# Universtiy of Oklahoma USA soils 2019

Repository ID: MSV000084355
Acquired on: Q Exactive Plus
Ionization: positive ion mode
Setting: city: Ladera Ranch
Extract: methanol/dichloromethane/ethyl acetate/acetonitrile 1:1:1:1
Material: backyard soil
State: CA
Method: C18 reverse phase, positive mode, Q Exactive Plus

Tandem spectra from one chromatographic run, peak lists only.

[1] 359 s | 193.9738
moz:135.0440; intensity:100.0
moz:58.0658; intensity:22.2
moz:107.0494; intensity:21.4
moz:176.0705; intensity:3.5
moz:170.9577; intensity:3.0
moz:56.9656; intensity:2.9
moz:71.0714; intensity:2.6
moz:152.9472; intensity:2.6

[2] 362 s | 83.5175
moz:56.0503; intensity:100.0
moz:71.5644; intensity:31.7
moz:64.6781; intensity:22.1

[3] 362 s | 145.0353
moz:122.0193; intensity:100.0
moz:145.0351; intensity:21.7
moz:97.0079; intensity:13.0
moz:121.9662; intensity:12.1
moz:78.9976; intensity:6.0
moz:62.9298; intensity:5.5
moz:104.0088; intensity:4.8
moz:60.9871; intensity:3.1
moz:84.9601; intensity:2.5
moz:140.0297; intensity:2.5

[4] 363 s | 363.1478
moz:335.1523; intensity:100.0
moz:353.1628; intensity:30.3
moz:358.1679; intensity:26.2
moz:317.1409; intensity:10.2
moz:363.1475; intensity:7.2
moz:56.9655; intensity:6.2
moz:281.1426; intensity:5.4
moz:263.1306; intensity:3.9
moz:291.1272; intensity:3.3
moz:323.1524; intensity:2.5
moz:256.0610; intensity:2.3
moz:245.1210; intensity:2.2
moz:309.1741; intensity:2.1

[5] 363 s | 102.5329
moz:56.9655; intensity:100.0
moz:79.0183; intensity:40.2
moz:88.0236; intensity:21.9
moz:70.0131; intensity:9.9

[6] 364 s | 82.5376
moz:70.5463; intensity:100.0
moz:55.0548; intensity:34.1
moz:64.0676; intensity:22.4
moz:53.2796; intensity:19.3

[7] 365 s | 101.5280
moz:56.9655; intensity:100.0
moz:79.0183; intensity:48.6
moz:88.0235; intensity:16.2
moz:70.0131; intensity:15.4
moz:59.0610; intensity:3.6

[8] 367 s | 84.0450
moz:84.0449; intensity:100.0
moz:56.0502; intensity:20.9

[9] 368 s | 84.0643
moz:56.0502; intensity:100.0
moz:67.0547; intensity:3.8

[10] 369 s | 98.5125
moz:56.9655; intensity:100.0
moz:70.0657; intensity:3.3

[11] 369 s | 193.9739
moz:135.0440; intensity:100.0
moz:58.0658; intensity:23.4
moz:107.0493; intensity:18.9
moz:170.9575; intensity:3.5
moz:176.0701; intensity:2.8

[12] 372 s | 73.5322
moz:56.0502; intensity:100.0
moz:71.1855; intensity:16.8
moz:57.0342; intensity:12.0
moz:54.4277; intensity:8.7
moz:71.2397; intensity:8.2

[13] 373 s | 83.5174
moz:56.0502; intensity:100.0
moz:70.9446; intensity:18.9
moz:81.0727; intensity:18.4

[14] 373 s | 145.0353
moz:122.0193; intensity:100.0
moz:145.0351; intensity:24.0
moz:121.9662; intensity:16.7
moz:97.0079; intensity:12.7
moz:62.9297; intensity:6.1
moz:78.9975; intensity:6.0
moz:104.0090; intensity:3.9
moz:60.9872; intensity:3.8
moz:84.9600; intensity:3.3
moz:140.0298; intensity:2.7
moz:103.9560; intensity:2.0

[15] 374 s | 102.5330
moz:56.9655; intensity:100.0
moz:79.0183; intensity:32.3
moz:88.0235; intensity:15.3
moz:70.0132; intensity:8.1

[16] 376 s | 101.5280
moz:56.9655; intensity:100.0
moz:79.0183; intensity:46.9
moz:88.0235; intensity:15.9
moz:70.0131; intensity:15.3
moz:59.0610; intensity:4.5

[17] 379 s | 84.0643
moz:56.0502; intensity:100.0

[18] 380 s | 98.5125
moz:56.9655; intensity:100.0
moz:57.0454; intensity:3.9

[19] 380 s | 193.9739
moz:135.0440; intensity:100.0
moz:58.0658; intensity:26.1
moz:107.0494; intensity:19.1
moz:176.0705; intensity:2.5
moz:152.9472; intensity:2.4
moz:170.9575; intensity:2.4

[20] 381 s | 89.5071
moz:72.0813; intensity:100.0
moz:61.0291; intensity:13.2
moz:72.0451; intensity:7.6
moz:70.0656; intensity:5.1

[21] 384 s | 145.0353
moz:122.0193; intensity:100.0
moz:145.0352; intensity:24.4
moz:121.9662; intensity:19.1
moz:97.0080; intensity:11.8
moz:62.9297; intensity:8.1
moz:78.9975; intensity:5.8
moz:60.9872; intensity:3.9
moz:104.0087; intensity:3.6
moz:84.9601; intensity:3.4
moz:103.9559; intensity:2.4
moz:120.0238; intensity:2.4

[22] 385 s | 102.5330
moz:56.9655; intensity:100.0
moz:79.0184; intensity:41.5
moz:88.0236; intensity:15.6
moz:70.0131; intensity:15.0

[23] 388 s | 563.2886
moz:420.2137; intensity:100.0
moz:563.2869; intensity:31.2
moz:211.1919; intensity:3.0
moz:215.8337; intensity:2.5
moz:184.0909; intensity:2.5
moz:235.8449; intensity:2.5
moz:198.0489; intensity:2.5
moz:144.0807; intensity:2.5
moz:96.9821; intensity:2.4
moz:59.9263; intensity:2.1

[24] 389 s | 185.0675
moz:91.0546; intensity:100.0
moz:84.9601; intensity:36.8
moz:162.0513; intensity:22.4
moz:153.0459; intensity:13.5
moz:56.9655; intensity:11.2
moz:171.0564; intensity:10.0
moz:143.9967; intensity:6.0
moz:102.9706; intensity:5.8
moz:125.9862; intensity:5.1
moz:162.0073; intensity:4.9
moz:92.0580; intensity:4.7
moz:123.0281; intensity:4.5
moz:185.0672; intensity:4.0
moz:132.0332; intensity:3.6
moz:116.9722; intensity:3.1
moz:115.0543; intensity:2.5

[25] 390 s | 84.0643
moz:56.0502; intensity:100.0
moz:69.0582; intensity:3.0
moz:67.0549; intensity:2.9

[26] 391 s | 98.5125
moz:56.9655; intensity:100.0
moz:70.0658; intensity:4.5
moz:57.0454; intensity:3.5
moz:56.0502; intensity:2.4

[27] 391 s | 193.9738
moz:135.0440; intensity:100.0
moz:58.0658; intensity:26.6
moz:107.0494; intensity:16.6
moz:176.0704; intensity:3.6
moz:170.9575; intensity:3.5
moz:56.9655; intensity:2.9
moz:152.9471; intensity:2.5
moz:91.0547; intensity:2.3

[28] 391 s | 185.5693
moz:91.0546; intensity:100.0
moz:84.9601; intensity:64.1
moz:162.0511; intensity:22.3
moz:56.9655; intensity:14.2
moz:153.0458; intensity:10.7
moz:102.9705; intensity:8.9
moz:92.0579; intensity:7.8
moz:171.0562; intensity:7.4
moz:143.9967; intensity:6.1
moz:125.9858; intensity:5.9
moz:162.0070; intensity:5.1
moz:163.0023; intensity:4.9
moz:123.0278; intensity:3.9
moz:116.9973; intensity:3.9
moz:132.0333; intensity:3.2
moz:135.0075; intensity:3.0
moz:98.9871; intensity:2.9
moz:165.0556; intensity:2.9
moz:174.0606; intensity:2.8
moz:144.0409; intensity:2.6
moz:115.0544; intensity:2.4
moz:120.9810; intensity:2.4
moz:144.9917; intensity:2.1

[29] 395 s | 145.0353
moz:122.0193; intensity:100.0
moz:121.9662; intensity:28.6
moz:145.0352; intensity:25.7
moz:97.0080; intensity:14.2
moz:62.9297; intensity:12.3
moz:78.9975; intensity:4.8
moz:60.9872; intensity:4.2
moz:103.9557; intensity:4.1
moz:140.0304; intensity:4.0
moz:84.9602; intensity:3.4
moz:104.0091; intensity:3.3
moz:120.0238; intensity:2.9

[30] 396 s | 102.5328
moz:56.9655; intensity:100.0
moz:79.0184; intensity:41.2
moz:88.0235; intensity:14.5
moz:70.0132; intensity:9.6
